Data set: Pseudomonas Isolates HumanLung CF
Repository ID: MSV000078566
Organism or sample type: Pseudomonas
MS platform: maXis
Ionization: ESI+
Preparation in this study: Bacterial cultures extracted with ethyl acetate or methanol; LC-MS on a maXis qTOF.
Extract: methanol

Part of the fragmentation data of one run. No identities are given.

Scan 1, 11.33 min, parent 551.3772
**high [over 40%]** 508.544
**mid [10 to 40%]** 481.260, 509.545
**low [up to 10%]** 256.268, 482.261, 510.547

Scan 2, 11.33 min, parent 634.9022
**high [over 40%]** 158.965, 226.951, 362.927
**mid [10 to 40%]** 98.057, 125.043, 228.969, 283.277, 322.209, 430.917, 451.217, 499.272, 500.908, 563.187, 569.317

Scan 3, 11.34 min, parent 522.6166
**high [over 40%]** 141.099, 182.190, 184.887, 229.074, 323.081, 353.127, 370.455, 438.344, 455.314, 456.317, 462.897, 501.377, 520.172, 520.326

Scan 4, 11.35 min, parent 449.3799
**high [over 40%]** 107.969, 135.003, 149.026, 226.950, 243.118, 243.939, 337.789, 347.671, 379.927, 381.299, 419.254, 446.803, 447.197, 447.278

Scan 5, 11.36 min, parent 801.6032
**high [over 40%]** 226.948, 228.205, 419.323, 430.916, 732.454, 799.480
**mid [10 to 40%]** 136.129, 167.975, 254.788, 265.972, 427.902, 732.855, 734.461, 781.640

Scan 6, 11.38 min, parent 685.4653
**high [over 40%]** 547.474, 683.434
**mid [10 to 40%]** 121.104, 219.217, 548.470
**low [up to 10%]** 164.011, 226.951, 237.222, 280.266, 522.481, 549.472, 682.528, 682.793, 683.583

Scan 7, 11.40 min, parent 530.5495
**high [over 40%]** 158.965, 196.994, 282.885, 325.065, 353.191, 357.158, 395.246, 403.184, 405.204, 481.583, 519.723, 527.291, 527.426, 528.423

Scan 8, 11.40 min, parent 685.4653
**high [over 40%]** 547.474, 683.432
**mid [10 to 40%]** 226.953, 405.222, 503.294, 548.481, 683.545
**low [up to 10%]** 135.118, 163.151, 219.209, 270.990, 311.257, 318.939, 619.408

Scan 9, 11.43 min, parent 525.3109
**high [over 40%]** 265.967, 455.312, 522.597
**mid [10 to 40%]** 250.992, 256.962, 381.321, 440.973, 444.183, 455.250, 456.313, 470.929, 497.332, 523.418, 523.599

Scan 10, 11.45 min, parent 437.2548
**high [over 40%]** 82.079, 131.084, 214.111, 226.956, 252.867, 305.024, 329.171, 336.916, 369.238, 371.049, 376.198, 434.280, 435.220, 435.375

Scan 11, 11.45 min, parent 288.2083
**high [over 40%]** 175.062, 186.054, 273.219, 286.181
**mid [10 to 40%]** 116.105, 148.080, 158.120, 174.055, 176.073, 188.068, 215.050, 235.097, 252.889, 286.282

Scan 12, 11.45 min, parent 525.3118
**high [over 40%]** 455.301, 522.593
**mid [10 to 40%]** 130.006, 226.956, 303.095, 393.192, 393.705, 463.253, 481.308, 489.373, 522.185, 522.257, 522.333, 523.591
